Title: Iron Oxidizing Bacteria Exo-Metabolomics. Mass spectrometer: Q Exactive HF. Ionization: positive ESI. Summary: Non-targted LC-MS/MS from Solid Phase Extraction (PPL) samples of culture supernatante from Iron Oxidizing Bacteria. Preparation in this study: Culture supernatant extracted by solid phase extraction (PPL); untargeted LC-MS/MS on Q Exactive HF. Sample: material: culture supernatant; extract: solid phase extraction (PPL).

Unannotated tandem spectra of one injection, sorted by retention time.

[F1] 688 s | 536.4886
74.0970 9999 | 57.0706 1044

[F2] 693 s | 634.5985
74.0970 9999 | 57.0706 1189 | 217.0269 1163 | 71.0861 436

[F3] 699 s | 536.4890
74.0970 9999 | 57.0706 1099 | 303.3328 526 | 284.3316 435

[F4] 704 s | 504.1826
279.9319 9999 | 199.9656 4123 | 165.9781 1268 | 166.9858 730 | 261.9214 460

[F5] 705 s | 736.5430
74.0970 9999 | 57.0706 1394 | 495.2659 1048 | 439.2033 647 | 551.3286 551 | 383.1406 451

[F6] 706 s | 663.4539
495.2659 9999 | 439.2031 6576 | 383.1405 4958 | 551.3284 4123 | 327.0779 3752 | 57.0705 2341 | 607.3918 953

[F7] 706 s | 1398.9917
495.2658 9999 | 439.2025 5683 | 496.2684 4834 | 551.3286 4685 | 663.4530 3554 | 383.1402 3525 | 607.3919 3427 | 608.3943 3420 | 664.4552 3134 | 552.3292 2834 | 440.2061 2174 | 327.0778 1285 | 384.1480 732 | 224.2300 435

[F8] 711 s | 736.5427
74.0970 9999 | 57.0706 1224 | 495.2659 1082 | 439.2030 649 | 551.3282 544 | 383.1404 403

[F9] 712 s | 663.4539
495.2658 9999 | 439.2030 5912 | 383.1406 4636 | 551.3281 3930 | 327.0779 3462 | 57.0706 2318 | 607.3907 944 | 74.0969 798 | 217.9155 674 | 55.0283 408

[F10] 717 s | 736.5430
74.0970 9999 | 57.0706 1279 | 495.2660 1005 | 439.2029 564 | 551.3297 521 | 607.3903 406

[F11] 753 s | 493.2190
420.1296 9999 | 74.0970 7787 | 402.1188 4909 | 57.0706 917 | 338.1568 806 | 152.0164 733 | 340.1714 609 | 218.0387 536

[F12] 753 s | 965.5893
420.1297 9999 | 74.0970 2788 | 402.1195 1421
